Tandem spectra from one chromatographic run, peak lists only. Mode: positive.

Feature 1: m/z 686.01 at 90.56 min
```text
225.0414  0.17
233.1744  1.00
285.0095  0.42
291.2164  0.24
299.0613  0.21
309.2260  0.17
355.0695  0.29
359.0277  0.66
360.0279  0.24
367.2676  0.18
389.2513  0.29
447.2923  0.44
505.3348  0.45
563.3764  0.41
621.4191  0.48
679.4600  0.53
680.4603  0.18
683.4359  0.18
```

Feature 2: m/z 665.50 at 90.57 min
```text
227.2007  0.19
233.1743  0.74
285.0098  0.15
291.2158  0.15
311.2932  0.14
355.0704  0.14
359.0280  1.00
367.2681  0.15
389.2499  0.26
439.2036  0.20
447.2919  0.38
495.2654  0.65
496.2685  0.28
505.3342  0.36
551.3281  0.19
563.3766  0.33
621.4179  0.37
663.4613  0.19
```

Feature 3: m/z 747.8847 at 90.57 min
```text
157.1223  0.38
159.1379  0.11
175.1329  1.00
176.1363  0.10
184.0732  0.13
233.1746  0.49
234.1780  0.07
291.2155  0.10
389.2508  0.18
413.2662  0.14
447.2927  0.24
505.3341  0.23
563.3763  0.23
621.4175  0.25
679.4595  0.25
680.4643  0.09
737.5020  0.24
738.5043  0.11
```

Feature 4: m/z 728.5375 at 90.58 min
```text
157.1221  0.37
167.0339  0.23
175.1328  1.00
176.1363  0.11
233.1745  0.49
291.2158  0.14
331.2087  0.11
389.2504  0.22
447.2923  0.32
448.2980  0.11
505.3340  0.30
506.3372  0.10
563.3766  0.22
564.3806  0.13
621.4180  0.24
622.4217  0.12
679.4605  0.26
680.4642  0.10
```

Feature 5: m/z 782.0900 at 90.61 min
```text
233.1745  1.00
291.2160  0.27
331.2091  0.18
367.2687  0.23
389.2508  0.59
393.2968  0.58
413.2662  0.40
447.2923  0.72
505.3342  0.76
509.4556  0.25
523.4706  0.18
537.4886  0.18
563.3766  0.64
621.4182  0.66
679.4597  0.81
680.4653  0.21
737.5004  0.70
738.5061  0.22
```

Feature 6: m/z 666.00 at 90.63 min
```text
225.0425  0.19
227.1996  0.16
233.1744  0.78
239.0945  0.15
285.0090  0.20
291.2162  0.19
311.2936  0.15
331.2074  0.17
359.0280  1.00
360.0284  0.26
367.2691  0.15
389.2503  0.44
447.2930  0.62
495.2648  0.42
496.2687  0.31
505.3340  0.57
563.3761  0.45
621.4177  0.43
```

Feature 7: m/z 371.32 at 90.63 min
```text
111.0444  0.21
129.0547  0.28
133.0859  0.04
147.0652  0.06
149.0451  0.02
167.0555  0.03
266.9980  0.04
268.9777  0.13
269.9786  0.03
285.0093  1.00
286.0096  0.27
287.0067  0.18
299.0614  0.09
300.0619  0.03
303.0193  0.03
355.0695  0.20
356.0698  0.07
357.0679  0.05
```

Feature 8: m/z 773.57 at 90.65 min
```text
231.1589  0.10
233.1746  1.00
234.1780  0.14
251.1841  0.12
291.2155  0.28
309.2258  0.11
355.0684  0.10
367.2692  0.15
383.2027  0.17
389.2489  0.15
447.2928  0.23
505.3352  0.22
563.3776  0.25
621.4193  0.25
679.4576  0.28
737.4996  0.28
738.4962  0.12
771.4904  0.19
```

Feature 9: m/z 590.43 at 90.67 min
```text
171.0993  0.16
172.0943  1.00
175.1329  0.88
177.1122  0.15
219.2106  0.26
233.1743  0.34
247.2051  0.22
253.1410  0.20
291.2346  0.23
408.7875  0.15
413.2658  0.27
422.8034  0.58
423.8052  0.26
426.7991  0.18
441.2967  0.30
467.8013  0.19
485.8093  0.21
493.8389  0.15
```

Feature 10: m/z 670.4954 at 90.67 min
```text
149.0234  0.30
157.1223  0.40
159.1382  0.12
175.1328  1.00
227.2002  0.46
233.1745  0.48
253.1409  0.13
283.2626  0.13
285.0098  0.16
291.2162  0.12
355.0699  0.13
361.0260  0.13
389.2508  0.17
441.2972  0.13
447.2922  0.24
505.3335  0.25
563.3748  0.20
621.4179  0.22
```

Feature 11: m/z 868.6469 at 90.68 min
```text
149.0237  0.05
157.1222  0.50
159.1380  0.13
175.1328  1.00
176.1361  0.05
233.1744  0.38
234.1777  0.04
367.2661  0.04
389.2501  0.11
447.2906  0.13
505.3361  0.18
545.3651  0.04
563.3706  0.17
621.4149  0.20
679.4611  0.24
737.5015  0.27
795.5533  0.16
853.5883  0.22
```

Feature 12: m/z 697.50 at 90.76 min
```text
233.1748  0.60
291.2161  0.16
311.2940  0.25
313.1980  0.22
331.2090  0.31
389.2503  0.83
390.2525  0.18
447.2920  1.00
448.2957  0.19
505.3345  0.81
506.3384  0.23
561.3613  0.17
563.3763  0.81
564.3790  0.28
621.4183  0.73
622.4203  0.29
679.4595  0.66
680.4639  0.26
```

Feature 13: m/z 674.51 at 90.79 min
```text
227.2006  0.61
228.2039  0.11
233.1746  1.00
234.1781  0.12
251.1844  0.11
283.2623  0.12
291.2157  0.21
309.2267  0.13
338.3420  0.13
349.2565  0.11
367.2684  0.12
389.2495  0.14
425.3086  0.10
447.2907  0.18
505.3347  0.15
563.3788  0.21
621.4177  0.19
671.9625  0.15
```

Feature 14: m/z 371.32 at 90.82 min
```text
111.0444  0.25
129.0547  0.32
130.1589  0.03
133.0859  0.06
147.0651  0.06
149.0449  0.03
167.0551  0.03
266.9981  0.03
268.9776  0.12
269.9771  0.03
285.0092  1.00
286.0094  0.29
287.0070  0.15
299.0613  0.09
303.0189  0.03
355.0693  0.18
356.0696  0.07
357.0681  0.05
```

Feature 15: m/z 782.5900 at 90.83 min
```text
233.1745  0.95
291.2158  0.23
331.2082  0.24
389.2502  0.77
393.2972  0.65
413.2655  0.34
447.2924  0.93
448.2973  0.20
505.3342  0.91
506.3368  0.20
563.3761  0.91
564.3787  0.26
621.4174  1.00
622.4220  0.28
679.4595  0.94
680.4623  0.28
737.5010  0.81
738.5058  0.32
```

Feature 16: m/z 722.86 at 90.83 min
```text
233.1744  1.00
234.1778  0.13
251.1856  0.14
291.2119  0.24
309.2277  0.19
367.2683  0.22
389.2509  0.32
425.3113  0.14
438.2880  0.12
447.2924  0.39
467.3059  0.11
505.3341  0.43
563.3764  0.44
564.3800  0.13
621.4181  0.43
622.4167  0.13
679.4587  0.49
680.4623  0.16
```

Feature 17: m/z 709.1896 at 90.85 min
```text
149.0232  0.11
157.1222  0.38
159.1376  0.09
165.0909  0.07
173.1170  0.05
175.1327  1.00
176.1360  0.09
227.2002  0.19
233.1742  0.41
251.1848  0.06
291.2166  0.12
389.2508  0.05
447.2938  0.09
505.3344  0.08
563.3770  0.09
621.4182  0.11
679.4599  0.13
707.4877  0.11
```

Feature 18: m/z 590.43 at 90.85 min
```text
171.0987  0.16
172.0942  1.00
173.0777  0.15
174.0717  0.13
175.1326  0.72
219.2107  0.24
233.1743  0.28
237.2205  0.13
247.2051  0.22
291.2337  0.22
413.2652  0.27
422.8026  0.51
423.8033  0.20
426.7968  0.25
441.2955  0.17
467.8031  0.15
485.8067  0.14
563.3734  0.14
```

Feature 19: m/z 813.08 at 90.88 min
```text
233.1745  1.00
285.0090  0.29
299.0615  0.38
355.0688  0.33
389.2503  0.68
447.2922  0.92
505.3335  0.93
506.3392  0.26
563.3752  0.86
564.3787  0.28
621.4178  0.97
622.4198  0.27
679.4596  0.98
680.4648  0.41
737.5019  0.88
738.5013  0.32
795.5421  0.80
796.5444  0.37
```

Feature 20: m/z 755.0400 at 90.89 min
```text
233.1744  1.00
291.2167  0.20
313.1978  0.24
331.2085  0.24
355.0679  0.18
389.2498  0.76
447.2921  0.96
448.2948  0.23
505.3343  0.88
506.3375  0.24
563.3762  0.79
564.3795  0.28
621.4176  0.88
622.4222  0.24
679.4581  0.75
680.4604  0.25
737.4996  0.73
738.5076  0.20
```

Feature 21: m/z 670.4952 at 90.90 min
```text
149.0235  0.31
157.1222  0.37
175.1328  0.98
227.2003  1.00
233.1745  0.54
253.1410  0.34
283.2625  0.20
285.0091  0.22
355.0681  0.21
359.0292  0.20
360.0284  0.18
361.0272  0.21
389.2498  0.33
441.2971  0.25
447.2920  0.37
505.3340  0.42
563.3766  0.36
621.4178  0.35
```

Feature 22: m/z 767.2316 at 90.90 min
```text
159.1377  0.09
175.1328  1.00
176.1362  0.10
185.0807  0.08
233.1745  0.53
234.1785  0.07
247.2057  0.11
291.2170  0.09
389.2512  0.07
447.2926  0.11
495.4393  0.13
505.3342  0.10
523.4715  0.11
563.3767  0.12
621.4169  0.11
679.4609  0.13
737.5012  0.16
765.5055  0.11
```

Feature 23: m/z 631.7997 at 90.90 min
```text
149.0233  0.17
157.1223  0.26
175.1327  0.59
227.2003  0.24
228.2041  0.18
233.1742  0.28
377.8053  0.22
389.2510  0.27
395.8171  0.16
413.2665  0.35
422.8026  1.00
423.8030  0.33
447.2923  0.34
467.7999  0.20
485.8114  0.33
505.3334  0.31
563.3752  0.22
621.4146  0.21
```

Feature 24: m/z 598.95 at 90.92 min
```text
175.1328  1.00
176.1365  0.09
182.1900  0.09
233.1745  0.47
291.2166  0.11
299.0617  0.09
301.0592  0.08
309.2255  0.08
313.2732  0.13
327.2881  0.09
367.2679  0.07
389.2506  0.12
407.8165  0.07
425.8253  0.11
447.2918  0.15
481.8177  0.13
505.3342  0.15
563.3773  0.16
```

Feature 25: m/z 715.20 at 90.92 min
```text
215.1638  0.11
227.2004  0.41
233.1745  1.00
234.1781  0.13
251.1848  0.11
291.2165  0.24
309.2265  0.13
349.2580  0.10
367.2680  0.21
389.2500  0.15
425.3107  0.13
447.2903  0.17
505.3347  0.24
563.3768  0.22
564.3780  0.08
621.4176  0.26
679.4599  0.25
680.4621  0.08
```

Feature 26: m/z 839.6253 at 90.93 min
```text
117.0913  1.00
118.0947  0.06
157.1223  0.30
175.1328  0.63
176.1363  0.08
233.1745  0.25
389.2500  0.15
447.2919  0.18
496.3314  0.06
505.3345  0.22
563.3752  0.19
621.4180  0.21
679.4604  0.22
680.4625  0.07
737.5013  0.22
738.5049  0.07
795.5440  0.24
796.5430  0.10
```

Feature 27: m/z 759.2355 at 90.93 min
```text
157.1222  0.32
159.1379  0.09
175.1328  1.00
176.1363  0.11
233.1746  0.56
291.2165  0.15
299.0613  0.15
359.0279  0.12
389.2503  0.14
447.2919  0.22
505.3337  0.22
563.3754  0.24
621.4179  0.27
679.4597  0.28
680.4616  0.09
737.5011  0.27
738.5074  0.10
757.5176  0.60
```

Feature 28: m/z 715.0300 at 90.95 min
```text
215.1641  0.08
227.2006  0.39
233.1746  1.00
234.1780  0.14
251.1855  0.12
291.2163  0.30
309.2264  0.16
349.2580  0.09
367.2689  0.21
389.2511  0.20
425.3116  0.13
447.2928  0.24
505.3347  0.29
563.3779  0.31
621.4179  0.27
622.4203  0.08
679.4598  0.35
680.4590  0.12
```

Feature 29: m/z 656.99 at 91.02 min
```text
215.1639  0.11
227.2000  0.18
233.1744  1.00
234.1782  0.13
251.1843  0.13
291.2161  0.28
309.2266  0.15
367.2693  0.19
389.2498  0.23
413.2651  0.16
425.3092  0.12
441.2984  0.21
447.2924  0.40
505.3334  0.33
563.3754  0.35
621.4175  0.45
622.4205  0.12
655.3603  0.10
```

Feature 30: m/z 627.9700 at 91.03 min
```text
175.1329  0.83
227.2004  1.00
228.2040  0.16
233.1746  0.37
377.8056  0.20
389.2506  0.15
395.8160  0.11
420.8078  0.19
422.8034  0.88
425.8267  0.16
447.2919  0.20
467.8014  0.38
481.8170  0.28
483.8189  0.13
485.8114  0.43
505.3335  0.23
563.3775  0.23
621.4160  0.23
```

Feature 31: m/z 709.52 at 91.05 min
```text
149.0232  0.10
157.1223  0.38
159.1380  0.08
165.0909  0.06
173.1173  0.06
175.1328  1.00
176.1363  0.10
227.2003  0.24
233.1743  0.48
234.1777  0.07
291.2160  0.11
389.2504  0.07
447.2923  0.09
505.3338  0.08
563.3758  0.09
621.4184  0.10
679.4600  0.11
707.4918  0.12
```

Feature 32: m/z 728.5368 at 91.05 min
```text
157.1222  0.43
159.1380  0.09
167.0338  0.14
175.1327  1.00
176.1362  0.10
233.1744  0.55
291.2160  0.11
389.2505  0.24
447.2924  0.34
448.2962  0.13
505.3342  0.34
506.3376  0.12
563.3757  0.31
564.3785  0.13
621.4175  0.34
622.4200  0.13
679.4590  0.33
680.4636  0.15
```

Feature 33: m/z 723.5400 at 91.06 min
```text
215.1636  0.12
233.1745  1.00
234.1785  0.15
251.1836  0.13
291.2172  0.24
309.2274  0.15
331.2090  0.12
349.2572  0.13
367.2680  0.19
389.2505  0.35
425.3097  0.12
447.2926  0.40
505.3338  0.40
563.3760  0.38
621.4178  0.39
679.4604  0.45
680.4677  0.15
721.4834  0.13
```

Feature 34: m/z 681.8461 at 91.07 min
```text
149.0232  0.10
157.1222  0.25
175.1328  0.68
233.1744  0.35
285.0093  0.19
355.0698  0.13
359.0276  0.25
389.2498  0.16
439.2024  0.12
447.2924  0.24
495.2653  0.47
496.2701  0.17
505.3337  0.26
551.3286  0.21
552.3297  0.10
563.3759  0.26
621.4177  0.29
679.4597  1.00
```

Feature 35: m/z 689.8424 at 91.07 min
```text
149.0234  0.19
157.1223  0.40
159.1381  0.10
173.1327  0.10
175.1329  1.00
176.1360  0.09
227.2002  0.10
233.1744  0.46
301.1411  0.10
389.2509  0.28
413.2665  0.14
447.2927  0.32
505.3341  0.32
563.3766  0.33
621.4173  0.32
622.4167  0.10
679.4595  0.29
680.4658  0.13
```

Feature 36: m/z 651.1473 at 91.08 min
```text
149.0230  0.17
157.1222  0.41
159.1378  0.08
175.1328  1.00
176.1363  0.10
177.1115  0.08
225.0433  0.06
227.2005  0.08
233.1742  0.41
234.1784  0.07
263.0805  0.10
291.2157  0.08
309.2277  0.06
359.0269  0.09
447.2896  0.08
505.3358  0.06
563.3787  0.09
621.4182  0.08
```

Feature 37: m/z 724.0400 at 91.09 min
```text
233.1745  0.89
291.2128  0.22
313.1980  0.22
331.2076  0.26
367.2682  0.17
389.2498  0.75
409.2672  0.19
429.2801  0.16
438.2881  0.16
447.2922  1.00
448.2952  0.20
505.3340  0.91
563.3771  0.90
564.3807  0.17
621.4175  0.82
622.4214  0.26
679.4597  0.87
680.4615  0.27
```

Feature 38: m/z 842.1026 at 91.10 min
```text
117.0912  1.00
157.1223  0.29
175.1329  0.58
233.1743  0.21
389.2504  0.40
447.2928  0.53
505.3352  0.48
506.3368  0.16
563.3760  0.53
564.3813  0.18
621.4183  0.50
622.4251  0.16
679.4592  0.45
680.4670  0.20
737.5015  0.47
738.5107  0.19
795.5466  0.43
796.5513  0.23
```

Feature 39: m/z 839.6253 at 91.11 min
```text
117.0913  1.00
118.0945  0.08
157.1222  0.35
159.1378  0.07
175.1329  0.62
176.1360  0.08
227.2003  0.06
233.1746  0.24
389.2508  0.12
447.2932  0.15
505.3349  0.20
563.3757  0.19
621.4187  0.21
679.4603  0.20
737.5026  0.20
738.5026  0.07
795.5429  0.21
796.5483  0.07
```

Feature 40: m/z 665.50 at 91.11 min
```text
227.2010  0.16
233.1745  1.00
251.1854  0.16
285.0093  0.21
291.2159  0.30
309.2271  0.18
359.0280  0.86
367.2679  0.24
389.2501  0.41
439.2049  0.31
447.2922  0.55
495.2653  0.92
496.2690  0.45
505.3346  0.45
551.3267  0.21
563.3764  0.37
621.4189  0.43
663.4606  0.20
```

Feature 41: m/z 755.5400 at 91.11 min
```text
233.1745  1.00
234.1781  0.16
291.2157  0.28
313.1975  0.21
331.2087  0.24
389.2505  0.77
447.2922  0.89
448.2959  0.21
505.3338  0.84
506.3371  0.23
563.3760  0.78
564.3808  0.26
621.4178  0.81
622.4218  0.31
679.4590  0.85
680.4623  0.32
737.5013  0.68
738.5042  0.28
```

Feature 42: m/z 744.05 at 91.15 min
```text
233.1745  1.00
285.0094  0.26
291.2159  0.26
299.0616  0.59
300.0616  0.25
301.0590  0.21
359.0274  0.26
389.2501  0.36
447.2922  0.54
505.3341  0.51
563.3759  0.48
564.3784  0.20
621.4173  0.54
622.4185  0.18
679.4598  0.69
680.4634  0.24
737.5013  0.62
738.5027  0.26
```

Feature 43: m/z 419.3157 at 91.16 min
```text
57.0707  0.31
71.0863  0.66
72.0896  0.03
85.1018  0.36
86.1051  0.03
89.0603  0.04
121.0651  0.03
149.0234  1.00
150.0267  0.09
```

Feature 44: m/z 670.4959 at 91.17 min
```text
149.0233  0.45
157.1224  0.39
175.1329  1.00
227.2005  0.42
233.1746  0.47
253.1403  0.15
283.2624  0.13
285.0093  0.18
299.0611  0.13
311.2950  0.12
359.0274  0.15
361.0256  0.13
389.2501  0.21
441.2986  0.13
447.2919  0.23
505.3337  0.22
563.3756  0.25
621.4173  0.21
```

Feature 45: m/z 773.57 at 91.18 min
```text
233.1747  1.00
234.1779  0.11
251.1848  0.12
291.2164  0.23
309.2263  0.11
367.2677  0.13
383.2025  0.30
389.2501  0.21
413.2671  0.12
425.3088  0.11
447.2933  0.34
505.3343  0.31
563.3763  0.34
621.4152  0.41
679.4604  0.39
737.4996  0.41
738.5031  0.17
771.4858  0.44
```

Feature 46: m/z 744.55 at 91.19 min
```text
233.1745  0.92
285.0086  0.43
291.2152  0.25
299.0612  1.00
300.0620  0.51
301.0591  0.47
355.0700  0.36
359.0281  0.56
360.0287  0.32
361.0240  0.33
389.2512  0.33
447.2928  0.48
505.3340  0.44
563.3740  0.38
621.4172  0.37
679.4611  0.49
737.5018  0.49
738.5048  0.30
```

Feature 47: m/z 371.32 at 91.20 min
```text
111.0443  0.17
129.0546  0.24
130.1590  0.03
133.0856  0.03
147.0649  0.04
167.0551  0.03
266.9978  0.04
268.2628  0.02
268.9775  0.13
269.9785  0.03
285.0092  1.00
286.0095  0.26
287.0065  0.17
299.0612  0.09
303.0193  0.03
355.0694  0.20
356.0697  0.07
357.0667  0.05
```

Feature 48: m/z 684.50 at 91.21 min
```text
225.0434  0.18
233.1745  1.00
285.0093  0.26
291.2162  0.22
299.0601  0.22
309.2265  0.17
355.0687  0.30
359.0279  0.65
360.0274  0.18
389.2505  0.37
438.2867  0.20
446.3833  0.25
447.2928  0.53
505.3338  0.44
563.3761  0.39
621.4185  0.49
679.4589  0.55
680.4644  0.21
```

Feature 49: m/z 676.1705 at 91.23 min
```text
149.0233  0.13
157.1224  0.38
159.1378  0.11
174.0717  0.06
175.1329  1.00
176.1360  0.08
233.1747  0.42
234.1776  0.06
247.2054  0.07
251.1854  0.06
291.2148  0.06
367.2674  0.07
389.2502  0.13
447.2934  0.14
505.3336  0.17
506.3355  0.07
563.3759  0.15
621.4189  0.15
```

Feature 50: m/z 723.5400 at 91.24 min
```text
233.1745  1.00
234.1778  0.14
251.1845  0.10
291.2124  0.20
309.2267  0.16
313.1981  0.10
331.2099  0.11
349.2573  0.10
367.2687  0.17
389.2496  0.33
425.3091  0.11
447.2927  0.47
505.3336  0.44
506.3367  0.10
563.3766  0.44
621.4180  0.42
679.4593  0.49
680.4657  0.12
```

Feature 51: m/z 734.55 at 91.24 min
```text
227.2004  0.17
233.1745  1.00
234.1783  0.16
251.1845  0.12
255.2311  0.11
291.2163  0.28
349.2580  0.10
367.2694  0.15
389.2502  0.26
425.3096  0.10
447.2921  0.31
505.3342  0.34
563.3757  0.34
621.4180  0.38
622.4221  0.11
679.4599  0.33
680.4639  0.17
734.5427  0.10
```

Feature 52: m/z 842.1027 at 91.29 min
```text
117.0913  1.00
157.1222  0.34
175.1328  0.62
233.1736  0.25
389.2505  0.41
447.2917  0.63
505.3341  0.65
506.3386  0.16
563.3766  0.61
564.3794  0.23
621.4170  0.59
622.4240  0.20
679.4584  0.61
680.4629  0.23
737.5025  0.60
738.5084  0.23
795.5426  0.56
796.5453  0.18
```

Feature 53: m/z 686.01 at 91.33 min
```text
223.0633  0.24
233.1740  0.60
285.0089  0.50
291.2151  0.21
299.0595  0.29
355.0703  0.44
356.0689  0.24
359.0277  1.00
360.0274  0.43
361.0250  0.31
389.2511  0.29
447.2921  0.51
505.3362  0.37
563.3753  0.41
621.4191  0.31
679.4593  0.52
683.4303  0.49
684.4377  0.31
```

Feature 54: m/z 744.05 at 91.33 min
```text
233.1744  1.00
285.0093  0.23
291.2158  0.27
299.0612  0.54
300.0620  0.25
301.0591  0.16
355.0687  0.20
359.0290  0.24
367.2686  0.18
389.2505  0.30
447.2926  0.47
505.3339  0.42
563.3759  0.40
621.4172  0.42
679.4597  0.48
680.4642  0.17
737.5004  0.50
738.5044  0.23
```

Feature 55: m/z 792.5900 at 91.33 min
```text
233.1744  1.00
234.1769  0.14
285.2418  0.15
291.2164  0.27
309.2255  0.14
313.2727  0.12
367.2688  0.11
389.2501  0.15
447.2920  0.20
505.3333  0.18
521.4563  0.30
523.4694  0.28
537.4856  0.20
549.4869  0.16
563.3760  0.22
621.4183  0.22
679.4592  0.25
737.5023  0.27
```

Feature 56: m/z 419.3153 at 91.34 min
```text
57.0707  0.31
71.0863  0.63
72.0896  0.04
85.1018  0.33
86.1052  0.02
89.0603  0.04
121.0650  0.05
149.0233  1.00
150.0266  0.09
```

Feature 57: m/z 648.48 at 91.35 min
```text
203.0926  0.16
227.2002  0.16
231.1154  0.14
233.1745  1.00
234.1776  0.14
251.1847  0.14
260.1377  0.14
291.2156  0.24
309.2269  0.15
347.1765  0.14
362.1479  0.14
389.2505  0.22
409.2693  0.14
441.2910  0.30
447.2932  0.28
505.3335  0.29
563.3768  0.30
621.4178  0.35
```

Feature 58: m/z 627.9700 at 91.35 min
```text
175.1329  1.00
176.1365  0.10
227.2003  0.92
228.2038  0.13
233.1745  0.45
291.2158  0.10
377.8046  0.12
389.2504  0.19
420.8096  0.09
422.8031  0.45
447.2925  0.21
467.8009  0.14
481.8169  0.17
483.8165  0.08
485.8115  0.26
505.3340  0.21
563.3765  0.21
621.4177  0.23
```

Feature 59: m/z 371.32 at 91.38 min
```text
111.0443  0.19
129.0547  0.26
133.0859  0.03
147.0651  0.05
149.0446  0.02
167.0554  0.03
266.9980  0.03
268.9775  0.13
269.9774  0.03
285.0092  1.00
286.0094  0.26
287.0068  0.16
299.0611  0.08
300.0619  0.03
303.0195  0.03
355.0692  0.18
356.0694  0.07
357.0674  0.05
```

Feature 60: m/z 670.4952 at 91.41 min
```text
149.0233  0.28
157.1222  0.42
175.1328  1.00
227.2003  0.58
233.1745  0.42
253.1401  0.12
283.2627  0.17
285.0093  0.20
299.0610  0.16
311.2939  0.12
355.0708  0.12
359.0286  0.14
389.2497  0.29
447.2924  0.31
505.3337  0.30
563.3763  0.25
621.4186  0.24
622.4232  0.13
```

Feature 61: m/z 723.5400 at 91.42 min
```text
215.1642  0.14
233.1746  1.00
234.1771  0.15
251.1845  0.13
291.2127  0.22
309.2260  0.14
331.2074  0.13
367.2688  0.16
389.2500  0.36
425.3095  0.16
447.2932  0.46
495.2599  0.12
505.3333  0.43
563.3762  0.40
621.4187  0.43
622.4196  0.11
679.4600  0.38
680.4633  0.10
```

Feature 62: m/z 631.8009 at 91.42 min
```text
133.0861  0.18
149.0232  0.20
157.1223  0.46
159.1378  0.10
175.1329  1.00
176.1363  0.09
233.1743  0.45
247.2055  0.09
377.8038  0.14
389.2503  0.11
413.2661  0.18
422.8033  0.57
423.8050  0.19
447.2909  0.14
485.8113  0.18
505.3353  0.11
563.3745  0.12
621.4162  0.14
```

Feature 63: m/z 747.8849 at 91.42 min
```text
157.1223  0.38
159.1381  0.08
175.1329  1.00
176.1361  0.10
184.0731  0.11
233.1746  0.49
291.2157  0.12
389.2508  0.15
413.2661  0.12
447.2922  0.21
505.3341  0.20
563.3754  0.20
621.4179  0.20
622.4212  0.07
679.4590  0.20
680.4622  0.09
737.5013  0.23
738.5066  0.10
```

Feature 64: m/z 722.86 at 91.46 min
```text
215.1638  0.09
233.1745  1.00
234.1779  0.14
251.1849  0.13
291.2169  0.21
309.2260  0.17
349.2545  0.09
367.2687  0.19
389.2505  0.20
425.3124  0.11
447.2912  0.27
495.2671  0.10
505.3338  0.21
563.3759  0.26
621.4174  0.34
622.4211  0.11
679.4595  0.34
680.4694  0.12
```

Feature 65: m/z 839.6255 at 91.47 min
```text
116.0794  0.06
117.0912  1.00
118.0948  0.07
157.1221  0.31
159.1378  0.06
175.1327  0.61
176.1359  0.06
233.1741  0.25
389.2517  0.12
447.2910  0.14
505.3344  0.17
563.3760  0.18
621.4185  0.19
679.4605  0.27
680.4626  0.06
737.4993  0.20
738.5049  0.06
795.5450  0.21
```

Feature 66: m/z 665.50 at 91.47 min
```text
227.2004  0.18
233.1745  1.00
251.1845  0.14
291.2159  0.24
309.2263  0.17
311.2939  0.13
359.0280  0.69
367.2689  0.21
389.2503  0.37
439.2032  0.19
447.2918  0.50
495.2651  0.70
496.2682  0.36
505.3347  0.44
551.3275  0.17
563.3765  0.43
621.4178  0.42
663.4603  0.19
```

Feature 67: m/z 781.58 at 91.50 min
```text
233.1745  1.00
251.1845  0.14
291.2163  0.20
309.2263  0.15
367.2684  0.20
389.2505  0.38
393.2975  0.35
413.2667  0.18
447.2918  0.47
505.3347  0.51
509.4547  0.22
523.4717  0.16
563.3762  0.48
621.4179  0.55
622.4234  0.13
679.4601  0.60
737.5019  0.59
738.5007  0.17
```

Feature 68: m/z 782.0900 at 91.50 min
```text
233.1745  1.00
291.2164  0.26
313.1968  0.17
331.2089  0.20
367.2685  0.19
389.2500  0.58
393.2969  0.57
413.2647  0.25
447.2930  0.82
505.3341  0.82
509.4544  0.21
563.3762  0.79
621.4175  0.85
622.4200  0.18
679.4594  0.93
680.4658  0.23
737.5020  0.80
738.5052  0.23
```

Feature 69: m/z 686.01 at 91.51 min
```text
225.0430  0.19
233.1747  1.00
285.0086  0.33
291.2162  0.22
299.0619  0.28
355.0695  0.36
359.0279  0.81
360.0286  0.40
389.2525  0.41
447.2927  0.67
505.3367  0.64
563.3746  0.61
564.3775  0.21
621.4177  0.66
679.4580  0.71
680.4633  0.25
683.4338  0.37
684.4391  0.36
```

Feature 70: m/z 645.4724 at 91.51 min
```text
149.0233  0.14
157.1224  0.39
175.1329  1.00
233.1747  0.48
253.1411  0.21
291.2159  0.12
347.1774  0.14
389.2513  0.24
413.2672  0.16
425.7341  0.11
441.2910  0.23
447.2929  0.43
448.2958  0.11
505.3347  0.41
563.3779  0.26
564.3786  0.13
621.4181  0.44
622.4219  0.13
```

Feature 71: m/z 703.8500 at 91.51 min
```text
157.1224  0.37
175.1328  1.00
233.1746  0.45
331.2081  0.20
389.2501  0.57
409.2667  0.23
438.2891  0.24
447.2918  0.75
467.3075  0.26
496.3282  0.19
505.3351  0.67
525.3478  0.23
563.3762  0.70
621.4178  0.68
622.4214  0.23
679.4602  0.82
680.4612  0.27
701.3857  0.66
```

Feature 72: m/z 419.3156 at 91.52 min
```text
57.0707  0.32
59.0499  0.02
71.0863  0.65
72.0896  0.04
85.1018  0.35
89.0603  0.04
121.0649  0.06
129.0184  0.02
149.0234  1.00
150.0266  0.09
```

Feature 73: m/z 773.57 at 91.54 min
```text
215.1636  0.10
233.1745  1.00
234.1774  0.15
251.1850  0.09
291.2159  0.26
309.2265  0.12
349.2579  0.11
367.2681  0.17
383.2030  0.18
389.2495  0.14
425.3086  0.10
447.2910  0.19
505.3345  0.18
563.3768  0.16
621.4174  0.19
679.4598  0.21
737.5015  0.22
771.4857  0.16
```

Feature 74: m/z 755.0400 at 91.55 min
```text
233.1744  1.00
291.2158  0.21
313.1976  0.17
331.2079  0.25
367.2697  0.17
389.2504  0.77
447.2921  0.80
448.2954  0.22
505.3347  0.79
506.3366  0.19
563.3763  0.75
564.3784  0.24
621.4173  0.81
622.4167  0.24
679.4579  0.72
680.4638  0.23
737.5015  0.66
738.5068  0.28
```

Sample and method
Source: Theonella swinhoei
Instrument: Q Exactive
Preparation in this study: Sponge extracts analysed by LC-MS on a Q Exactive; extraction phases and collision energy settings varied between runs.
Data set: Theonella swinhoei (white chemotype)
